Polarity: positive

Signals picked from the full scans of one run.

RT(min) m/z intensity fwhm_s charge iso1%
24.99 142.097 3.1e4 24 - -
24.99 809.395 2.2e4 17 - -
24.99 457.206 1.6e4 10 - -
24.99 188.019 5.6e3 7 - -
25.02 1133.499 4.0e4 15 1 54
25.02 1150.525 1.8e4 13 - -
25.02 541.280 1.6e4 13 - -
25.02 380.023 6.7e3 31 - -
25.05 810.433 8.9e3 18 - -
25.05 207.159 6.7e3 15 - -
25.10 1164.505 3.4e4 12 1 54
25.10 391.284 7.7e3 8 - -
25.16 679.367 1.6e4 10 - -
25.16 235.183 4.8e3 11 - -
25.24 142.097 2.7e4 8 - -
25.24 198.185 1.2e4 25 - -
25.24 382.029 1.0e4 73 - -
25.27 377.041 4.0e4 27 - -
25.27 266.232 3.9e4 23 - -
25.27 394.327 1.7e4 20 - -
25.31 236.184 4.3e4 26 - -
25.31 1111.189 2.7e4 10 - -
25.31 1073.299 1.8e4 11 - -
25.31 179.041 1.7e4 8 - -
25.31 179.040 9.2e3 8 - -
25.34 1090.267 3.2e4 11 - -
25.34 536.623 2.0e4 10 - -
25.34 249.206 1.7e4 34 - -
25.34 224.185 1.7e4 26 - -
25.37 349.579 2.5e4 15 - -
25.37 179.043 1.9e4 10 - -
25.37 1078.473 1.7e4 11 2 124
25.40 266.232 3.8e4 17 - -
25.40 539.553 9.0e3 15 - -
25.43 236.184 2.9e4 10 - -
25.46 809.395 1.4e4 13 - -
25.46 361.091 1.3e4 27 - -
25.53 198.185 1.2e4 24 - -
25.53 551.350 9.6e3 17 - -
25.56 595.129 1.4e4 8 - -
